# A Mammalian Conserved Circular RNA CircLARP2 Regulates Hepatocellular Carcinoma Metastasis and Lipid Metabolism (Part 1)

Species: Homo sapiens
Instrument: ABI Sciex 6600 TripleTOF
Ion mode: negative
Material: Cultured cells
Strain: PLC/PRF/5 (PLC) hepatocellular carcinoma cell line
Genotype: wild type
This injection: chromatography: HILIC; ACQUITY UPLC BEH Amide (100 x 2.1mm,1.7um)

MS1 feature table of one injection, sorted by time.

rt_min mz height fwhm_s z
10.45 172.957 2.5e3 25 -
10.45 199.167 2.1e3 2 -
10.46 248.971 4.0e3 16 1
10.46 138.018 2.4e3 3 1
10.47 77.969 1.5e3 21 -
10.48 250.146 1.5e3 2 -
10.49 183.138 2.2e3 15 1
10.49 114.935 2.1e3 33 -
10.49 185.156 2.4e3 6 -
10.49 119.949 1.2e3 2 -
10.49 94.980 8.2e3 51 -
10.49 265.147 2.0e3 4 -
10.49 117.928 1.1e3 12 -
10.49 78.967 1.1e3 25 -
10.50 158.126 1.6e3 26 -
10.50 233.154 3.2e3 16 -
10.51 223.029 1.1e3 7 -
10.52 119.946 1.3e3 22 -
10.54 183.003 1.2e3 3 -
10.54 265.146 1.9e3 2 -
10.55 135.044 1.2e3 34 -
10.57 89.023 1.3e3 4 -
10.57 265.149 2.0e3 3 -
10.57 134.893 1.2e3 17 -
10.57 117.927 1.1e3 3 -
10.58 77.969 1.7e3 17 -
10.58 196.010 1.3e3 6 -
10.58 188.939 1.3e3 7 -
10.59 172.142 1.1e3 15 -
10.60 219.178 1.5e3 2 -
10.60 129.090 1.3e3 5 -
10.62 119.945 1.2e3 5 -
10.62 172.955 2.1e3 2 -
10.64 152.035 1.6e3 17 -
10.64 183.006 1.2e3 4 -
10.65 233.155 2.8e3 7 1
10.65 265.146 2.0e3 4 -
10.65 75.962 1.9e3 47 -
10.65 154.947 3.7e3 40 -
10.65 188.939 1.2e3 10 -
10.66 60.993 2.5e3 19 -
10.68 138.019 2.3e3 14 -
10.69 146.965 7.7e3 39 -
10.69 134.894 1.2e3 13 -
10.70 265.145 1.9e3 2 -
10.70 172.142 1.1e3 12 -
10.70 223.027 1.1e3 6 -
10.71 233.152 2.6e3 3 -
10.72 199.168 2.0e3 2 1
10.73 183.003 1.1e3 7 -
10.73 183.139 2.8e3 15 -
10.74 141.017 1.6e3 28 -
10.75 250.146 1.8e3 6 -
10.75 119.946 1.1e3 2 -
10.76 219.178 1.4e3 3 -
10.76 117.930 1.3e3 2 -
10.77 233.156 3.4e3 3 1
10.77 227.200 1.2e3 11 -
10.79 135.970 3.9e3 40 -
10.79 265.147 2.6e3 6 -
10.79 213.187 1.1e3 7 -
10.79 180.033 4.4e3 35 -
10.80 283.263 3.3e3 13 -
10.80 138.020 2.5e3 5 -
10.80 196.011 1.5e3 9 -
10.80 223.027 1.3e3 6 -
10.82 248.973 3.5e3 7 -
10.82 219.176 1.7e3 11 1
10.82 95.979 1.1e3 3 -
10.83 138.018 2.5e3 2 1
10.83 158.126 1.8e3 12 -
10.83 231.943 1.7e3 15 -
10.83 265.149 2.5e3 4 -
10.84 136.937 1.6e3 12 -
10.84 250.142 1.8e3 6 -
10.85 172.957 2.2e3 11 1
10.86 227.203 1.3e3 5 -
10.86 149.023 1.3e3 13 -
10.87 283.266 2.8e3 2 -
10.88 231.946 1.6e3 3 -
10.89 250.143 1.8e3 2 -
10.89 141.923 1.3e3 10 -
10.90 114.935 1.8e3 15 -
10.90 134.896 1.1e3 3 -
10.90 255.232 4.2e3 11 1
10.91 129.091 1.6e3 13 -
10.91 166.013 1.2e3 6 -
10.91 119.946 1.2e3 10 -
10.91 141.921 1.1e3 2 -
10.92 220.147 2.1e3 29 -
10.92 219.172 1.9e3 5 1
10.92 293.180 1.3e3 1 -
10.94 199.169 3.0e3 18 -
10.95 283.262 2.8e3 2 1
10.95 185.154 3.2e3 23 -
10.96 154.945 3.0e3 2 1
10.96 152.035 2.3e3 26 -
10.96 141.016 1.4e3 9 -
10.97 172.141 1.2e3 5 -
10.97 223.029 1.5e3 15 -
10.98 134.894 1.3e3 10 -
10.99 121.031 6.6e3 4 1
11.00 265.147 2.7e3 15 -
11.00 172.958 2.0e3 17 -
11.00 231.941 1.2e3 2 -
11.00 219.175 1.8e3 14 -
11.00 213.185 1.1e3 8 -
11.01 283.264 3.6e3 7 -
11.01 250.142 1.7e3 1 -
11.01 136.937 1.6e3 30 -
11.02 183.138 2.9e3 36 1
11.02 166.051 1.1e3 14 -
11.02 233.151 3.2e3 2 -
11.04 231.943 2.0e3 5 -
11.05 146.966 8.5e3 8 -
11.05 250.142 1.9e3 1 -
11.05 227.200 1.7e3 12 1
11.05 172.144 1.3e3 6 -
11.06 117.926 1.6e3 2 -
11.08 146.966 8.2e3 2 -
11.08 166.013 1.1e3 7 -
11.08 185.156 3.2e3 4 -
11.08 117.928 2.1e3 27 -
11.09 129.092 1.7e3 16 -
11.09 119.018 1.2e3 2 -
11.10 250.145 2.2e3 6 -
11.10 227.199 1.2e3 4 -
11.10 233.155 3.5e3 23 -
11.10 183.142 2.7e3 5 -
11.11 138.019 2.9e3 29 -
11.11 196.010 1.6e3 16 -
11.11 213.185 1.7e3 6 -
11.11 154.946 2.7e3 5 -
11.11 256.236 1.1e3 3 -
11.12 154.949 2.4e3 4 -
11.12 89.025 1.9e3 48 -
11.12 172.143 1.2e3 8 -
11.13 223.028 1.3e3 7 -
11.13 149.022 1.1e3 4 -
11.14 231.946 1.3e3 3 -
11.15 180.033 4.6e3 17 -
11.15 196.011 1.5e3 9 -
11.15 75.963 1.4e3 3 -
11.16 265.147 2.4e3 7 -
11.16 77.969 1.4e3 7 -
11.17 199.169 2.5e3 3 -
11.18 233.156 3.4e3 8 -
11.18 227.199 1.1e3 5 -
11.19 119.019 1.1e3 3 -
11.20 135.048 1.3e3 3 -
11.20 119.016 1.3e3 9 -
11.20 75.962 1.2e3 14 -
11.20 149.025 1.2e3 2 -
11.21 154.947 2.4e3 6 -
11.21 114.935 2.0e3 21 -
11.22 199.172 2.6e3 3 1
11.24 158.126 2.4e3 21 -
11.24 172.960 1.4e3 3 -
11.25 199.169 3.3e3 2 -
11.26 255.232 4.5e3 25 -
11.26 129.094 1.6e3 4 -
11.27 129.091 2.0e3 7 -
11.28 96.960 3.0e3 43 -
11.28 219.176 1.8e3 2 -
11.28 87.009 1.2e3 7 -
11.29 141.924 2.0e3 24 -
11.29 219.173 1.7e3 3 -
11.29 196.014 1.4e3 2 -
11.29 223.028 1.3e3 3 -
11.30 233.153 3.7e3 10 1
11.30 199.172 3.0e3 2 -
11.30 134.894 1.6e3 14 -
11.30 265.151 2.0e3 2 -
11.32 172.957 1.7e3 3 -
11.32 152.034 1.6e3 8 1
11.32 135.045 1.3e3 18 -
11.32 166.052 1.2e3 6 -
11.32 185.153 4.0e3 14 -
11.32 213.186 1.4e3 3 1
11.33 220.145 2.2e3 21 -
11.33 146.025 1.1e3 7 -
11.33 138.019 2.5e3 4 -
11.33 196.011 1.6e3 8 -
11.34 220.149 2.0e3 3 -
11.35 223.025 1.2e3 2 -
11.35 119.017 1.2e3 5 -
11.35 284.270 1.2e3 2 -
11.36 121.029 7.5e3 67 -
11.36 265.145 2.4e3 3 -
11.36 250.142 1.9e3 1 -
11.36 166.049 1.1e3 3 -
11.36 119.948 1.1e3 2 -
11.36 183.004 1.8e3 40 -
11.37 265.150 2.5e3 4 1
11.38 199.169 3.2e3 2 -
11.38 158.126 2.2e3 34 -
11.39 231.940 1.7e3 3 -
11.39 89.024 1.9e3 15 -
11.39 250.146 1.6e3 2 -
11.40 143.107 5.7e3 80 -
11.40 152.035 2.0e3 15 -
11.41 231.943 1.7e3 20 -
11.41 138.019 2.9e3 18 -
11.41 154.945 1.9e3 1 -
11.41 232.926 1.1e3 1 -
11.41 223.028 1.5e3 7 -
11.43 185.154 3.8e3 14 -
11.43 172.143 1.2e3 7 -
11.43 141.019 1.6e3 3 -
11.44 135.970 4.4e3 30 -
11.44 117.928 2.5e3 16 -
11.46 227.205 1.2e3 4 -
11.46 233.153 3.5e3 3 -
11.46 119.948 1.4e3 5 -
11.46 233.155 3.2e3 25 -
11.46 250.144 2.0e3 3 -
11.46 231.941 1.7e3 6 -
11.47 219.175 1.7e3 4 -
11.47 199.172 2.6e3 4 1
11.47 196.008 1.4e3 2 -
11.48 73.029 7.8e3 7 1
11.48 183.140 2.7e3 4 -
11.48 255.234 4.0e3 5 -
11.48 114.936 1.8e3 4 -
11.48 212.009 1.4e3 1 1
11.48 213.184 1.3e3 9 -
11.49 129.091 1.5e3 10 -
11.50 141.922 1.8e3 3 -
11.50 239.062 1.1e3 3 -
11.51 265.147 2.8e3 11 -
11.51 141.927 1.9e3 3 -
11.52 220.148 2.1e3 1 -
11.52 250.146 1.8e3 2 -
11.52 183.004 1.4e3 4 -
11.52 199.170 2.8e3 9 -
11.52 250.142 2.2e3 2 -
11.54 183.139 2.8e3 8 -
11.54 220.151 1.6e3 2 -
11.54 232.923 1.2e3 2 -
11.54 166.015 1.2e3 3 -
11.54 255.235 3.9e3 1 -
11.54 219.174 2.0e3 4 -
11.54 149.023 1.3e3 10 -
11.55 183.007 1.5e3 1 -
11.55 220.147 1.9e3 2 -
11.55 196.009 1.6e3 17 -
11.56 227.200 1.4e3 7 1
11.56 119.016 1.3e3 5 -
11.56 172.142 1.1e3 4 -
11.56 283.266 2.6e3 3 -
11.56 89.026 1.4e3 2 -
11.56 119.019 1.4e3 3 -
11.57 219.178 2.0e3 2 -
11.57 250.147 1.8e3 3 1
11.57 149.026 1.2e3 4 -
11.57 213.187 1.3e3 2 -
11.58 154.947 3.0e3 19 -
11.58 183.004 1.5e3 10 -
11.58 248.970 3.0e3 7 -
11.59 136.936 1.5e3 7 -
11.59 77.970 1.1e3 5 -
11.59 137.024 1.1e3 6 -
11.60 172.957 2.3e3 23 1
11.60 119.947 1.5e3 7 -
11.61 154.946 3.7e3 7 -
11.61 255.231 3.6e3 4 -
11.61 172.140 1.3e3 6 -
11.62 223.030 1.1e3 2 -
11.62 119.946 1.2e3 2 -
11.63 75.963 1.2e3 13 -
11.63 250.142 2.1e3 4 -
11.63 227.203 1.3e3 2 -
11.64 250.146 2.5e3 5 1
11.64 172.144 1.5e3 2 1
11.65 158.129 1.7e3 4 -
11.65 199.168 3.0e3 4 -
11.65 154.948 2.9e3 11 -
11.65 136.936 1.6e3 7 -
11.65 219.176 1.6e3 5 -
11.66 152.035 1.7e3 13 -
11.67 220.149 2.1e3 2 -
11.68 149.024 1.2e3 7 -
11.69 141.015 3.0e3 2 -
11.69 129.092 1.8e3 10 -
11.69 227.204 1.2e3 1 -
11.70 117.928 1.8e3 14 -
11.70 166.014 1.5e3 9 -
11.71 183.138 2.5e3 12 -
11.71 141.923 1.9e3 20 -
11.72 171.140 6.8e3 2 -
11.72 250.148 1.9e3 1 -
11.73 223.027 1.2e3 7 -
11.73 134.894 1.4e3 23 -
11.74 265.149 2.1e3 2 -
11.74 231.943 2.4e3 8 -
11.74 255.232 3.5e3 6 -
11.74 219.175 2.0e3 15 1
11.77 283.265 3.0e3 9 -
11.78 250.146 1.7e3 2 -
11.78 265.146 2.1e3 3 -
11.78 172.960 2.0e3 7 -
11.79 143.107 4.9e3 15 1
11.79 183.136 2.4e3 3 -
11.79 183.003 1.8e3 8 -
11.79 119.944 1.3e3 2 -
11.79 166.053 1.1e3 2 -
11.80 223.031 1.2e3 3 -
11.80 149.023 1.1e3 5 -
11.81 220.146 2.3e3 12 -
11.81 172.143 1.3e3 9 -
11.82 183.139 2.5e3 4 -
11.84 196.012 1.2e3 1 -
11.85 232.924 1.8e3 7 -
11.85 158.128 1.7e3 4 -
11.85 152.033 1.9e3 2 -
11.85 149.023 1.1e3 1 -
11.86 134.894 1.1e3 4 -
11.87 250.142 2.1e3 5 -
11.87 231.940 2.0e3 2 -
11.87 183.006 1.3e3 4 -
11.87 239.125 1.2e3 5 -
11.88 135.045 1.1e3 9 -
11.89 250.146 1.7e3 3 -
11.90 172.957 2.3e3 5 -
11.91 220.149 2.0e3 2 -
11.92 213.184 1.4e3 6 -
11.92 265.148 2.4e3 10 -
11.93 129.092 1.6e3 12 -
11.94 231.943 2.5e3 11 -
11.94 223.028 1.6e3 5 -
